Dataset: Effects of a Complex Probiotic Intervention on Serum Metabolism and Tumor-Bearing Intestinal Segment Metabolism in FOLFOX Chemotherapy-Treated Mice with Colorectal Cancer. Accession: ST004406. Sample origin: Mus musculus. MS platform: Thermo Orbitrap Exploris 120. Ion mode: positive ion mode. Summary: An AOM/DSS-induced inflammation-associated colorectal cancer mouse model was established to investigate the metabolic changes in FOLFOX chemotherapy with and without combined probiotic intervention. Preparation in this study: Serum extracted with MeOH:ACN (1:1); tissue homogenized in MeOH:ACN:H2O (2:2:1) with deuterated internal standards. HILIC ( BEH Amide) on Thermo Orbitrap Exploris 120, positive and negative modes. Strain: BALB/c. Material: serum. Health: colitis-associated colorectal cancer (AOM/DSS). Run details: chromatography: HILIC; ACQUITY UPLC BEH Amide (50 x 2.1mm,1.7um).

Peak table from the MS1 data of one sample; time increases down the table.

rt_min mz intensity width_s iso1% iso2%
3.11 241.155 2.6e5 8 11 -
3.11 102.037 2.3e5 7 - -
3.11 229.155 2.0e5 9 - -
3.11 382.272 1.6e5 17 - -
3.11 119.118 1.5e5 11 - -
3.11 116.065 8.2e4 5 - -
3.11 87.067 8.0e4 6 - -
3.11 285.084 7.4e4 3 - -
3.11 117.102 6.3e4 9 - -
3.12 98.071 2.7e5 8 - -
3.13 197.140 1.4e5 9 - -
3.13 144.102 1.1e5 6 - -
3.13 148.097 8.1e4 9 - -
3.13 120.096 7.0e4 7 - -
3.13 144.113 6.4e4 7 - -
3.13 120.106 6.1e4 6 - -
3.15 89.071 2.4e5 7 - -
3.15 190.098 2.0e5 8 - -
3.15 228.160 2.0e5 5 - -
3.15 110.071 1.4e5 6 - -
3.15 111.092 1.4e5 8 - -
3.15 180.102 1.1e5 5 - -
3.15 85.076 9.9e4 8 - -
3.15 347.150 9.4e4 8 26 -
3.15 168.077 8.6e4 8 - -
3.15 257.124 7.7e4 6 - -
3.15 95.060 7.2e4 6 - -
3.15 167.048 6.3e4 12 - -
3.15 170.129 6.1e4 8 - -
3.16 162.113 1.9e6 3 - -
3.16 130.098 1.3e6 9 5 -
3.16 111.055 1.0e6 7 6 -
3.16 74.096 8.8e5 8 5 -
3.16 83.060 7.7e5 8 5 -
3.16 245.150 4.9e5 2 - -
3.16 274.274 3.4e5 8 18 -
3.16 97.076 3.4e5 8 - -
3.16 142.086 1.4e5 8 - -
3.16 108.056 1.4e5 6 - -
3.16 89.035 1.3e5 7 - -
3.16 116.082 1.3e5 7 - -
3.16 188.128 1.1e5 8 - -
3.16 160.097 1.0e5 8 - -
3.16 189.160 1.0e5 7 - -
3.16 229.037 9.5e4 8 - -
3.16 99.055 8.1e4 7 - -
3.16 445.185 7.9e4 9 - -
3.16 129.066 7.7e4 6 - -
3.16 199.999 7.6e4 12 - -
3.16 161.092 7.6e4 6 - -
3.16 185.092 7.4e4 8 - -
3.16 158.154 6.7e4 7 - -
3.16 125.107 6.5e4 8 - -
3.16 158.165 6.1e4 7 - -
3.16 139.123 6.1e4 12 - -
3.17 133.061 1.6e6 3 - -
3.17 115.050 1.5e6 3 - -
3.17 90.055 6.3e5 3 - -
3.17 127.098 5.7e5 7 6 19
3.17 101.071 3.8e5 7 - -
3.17 144.982 3.5e5 6 - -
3.17 175.119 3.3e5 6 - -
3.17 112.087 2.9e5 8 - -
3.17 201.087 2.8e5 2 - -
3.17 86.060 2.7e5 5 - -
3.17 173.071 2.6e5 8 - -
3.17 147.077 2.2e5 5 - -
3.17 114.055 2.1e5 7 - -
3.17 246.134 2.1e5 6 - -
3.17 75.055 1.8e5 6 - -
3.17 144.066 1.7e5 7 - -
3.17 99.092 1.6e5 8 - -
3.17 131.118 1.6e5 4 - -
3.17 146.980 1.5e5 6 - -
3.17 126.055 1.4e5 9 - -
3.17 202.119 1.4e5 7 - -
3.17 225.207 1.2e5 8 - -
3.17 175.071 1.2e5 3 - -
3.17 147.113 1.2e5 13 - -
3.17 188.176 1.1e5 9 - -
3.17 140.118 1.1e5 7 - -
3.17 87.055 1.0e5 7 - -
3.17 145.108 1.0e5 8 - -
3.17 185.032 1.0e5 4 - -
3.17 179.118 1.0e5 7 - -
3.17 152.071 1.0e5 6 - -
3.17 100.076 9.8e4 8 - -
3.17 281.090 9.4e4 7 - -
3.17 155.043 9.3e4 2 - -
3.17 106.086 8.6e4 6 - -
3.17 442.194 8.5e4 3 - -
3.17 216.134 8.2e4 7 - -
3.17 188.082 8.1e4 6 - -
3.17 125.071 8.1e4 7 - -
3.17 116.986 7.6e4 10 - -
3.17 169.076 7.2e4 6 - -
3.17 279.093 7.1e4 12 - -
3.17 203.150 7.1e4 7 - -
3.17 128.082 7.0e4 7 - -
3.17 363.146 6.8e4 6 - -
3.17 122.081 6.8e4 10 - -
3.17 290.269 6.7e4 7 - -
3.17 228.196 6.3e4 11 - -
3.17 202.180 6.3e4 12 - -
3.17 218.092 6.1e4 10 - -
3.17 195.123 6.1e4 9 - -
3.19 204.134 1.9e6 5 8 -
3.19 104.071 5.3e5 9 - -
3.19 127.050 2.1e5 3 - -
3.19 157.097 2.1e5 4 - -
3.19 308.197 9.4e4 3 - -
3.19 124.039 9.1e4 3 - -
3.19 199.180 8.4e4 12 - -
3.19 81.045 7.0e4 12 - -
3.19 153.088 6.4e4 6 - -
3.20 85.132 1.6e6 3 - -
3.20 218.139 6.9e5 3 - -
3.20 271.140 3.6e5 2 - -
3.20 214.144 7.2e4 6 - -
3.21 114.031 8.2e5 5 - -
3.21 190.107 5.0e5 4 - -
3.21 126.102 3.6e5 3 - -
3.21 584.474 9.1e4 9 - -
3.21 614.484 8.8e4 9 39 -
3.21 526.432 8.4e4 10 49 -
3.21 685.204 8.1e4 12 - -
3.21 213.066 7.5e4 3 - -
3.21 482.405 7.2e4 9 - -
3.21 540.447 7.1e4 9 44 -
3.21 496.421 7.0e4 9 - -
3.21 658.511 6.8e4 9 38 -
3.21 338.342 6.7e4 12 - -
3.21 177.160 6.4e4 3 - -
3.23 152.142 9.3e5 3 - -
3.23 901.230 1.6e5 3 - -
3.23 570.458 1.2e5 8 28 -
3.23 611.185 8.2e4 7 53 -
3.23 116.030 7.8e4 3 - -
3.23 686.202 6.7e4 12 - -
3.23 391.285 6.7e4 12 - -
3.23 174.128 6.3e4 8 - -
3.24 168.251 1.3e6 4 - -
3.24 161.198 3.6e5 3 - -
3.24 158.188 2.7e5 3 - -
3.24 83.120 2.4e5 4 - -
3.24 123.088 1.5e5 3 - -
3.24 179.024 1.0e5 5 - -
3.24 280.162 7.5e4 12 - -
3.24 141.005 6.4e4 12 - -
3.24 628.500 6.3e4 7 - -
3.25 166.086 8.8e5 3 - -
3.25 146.081 1.8e5 3 - -
3.25 88.022 7.7e4 12 - -
3.25 283.140 7.0e4 4 - -
3.25 102.055 6.9e4 12 - -
3.26 120.102 2.4e6 3 - -
3.26 117.066 1.0e6 2 7 -
3.28 144.927 8.2e5 2 - -
3.30 820.920 2.7e6 2 - -
3.30 996.906 2.4e6 3 - -
3.30 1078.911 2.2e6 3 - -
3.30 284.972 9.8e5 7 - -
3.30 344.984 7.4e5 11 - -
3.31 254.983 1.3e6 6 - -
3.31 106.996 1.2e6 8 - -
3.31 1125.973 9.3e5 4 - -
3.31 299.009 8.6e5 7 - -
3.31 271.973 7.3e5 7 - -
3.31 517.985 6.1e5 5 - -
3.31 1166.975 5.9e5 3 - -
3.32 1183.013 3.2e6 3 - -
3.32 1142.514 2.7e6 3 - -
3.32 1113.491 2.6e6 4 84 -
3.32 1154.494 2.5e6 4 - -
3.32 1183.517 2.1e6 3 - -
3.32 664.998 1.3e6 4 - -
3.32 582.995 1.1e6 5 - -
3.32 93.781 1.1e6 3 - -
3.32 90.445 9.9e5 3 - -
3.32 554.999 9.6e5 6 - -
3.32 748.990 8.3e5 3 - -
3.32 474.000 8.3e5 7 - -
3.32 747.002 7.8e5 3 - -
3.32 829.004 7.5e5 3 - -
3.32 543.982 7.4e5 3 - -
3.32 78.220 5.6e5 4 - -
3.32 76.833 5.5e5 3 - -
3.33 87.220 3.1e6 5 - -
3.33 1072.490 2.9e6 4 69 -
3.33 1171.536 2.6e6 3 135 -
3.33 96.332 2.2e6 5 - -
3.33 111.892 2.0e6 3 - -
3.33 75.558 1.9e6 4 - -
3.33 72.222 1.8e6 4 - -
3.33 597.511 1.6e6 3 - -
3.33 81.333 1.5e6 4 - -
3.33 76.777 1.5e6 4 - -
3.33 84.669 1.5e6 3 - -
3.33 486.488 1.4e6 4 - -
3.33 584.984 1.3e6 4 - -
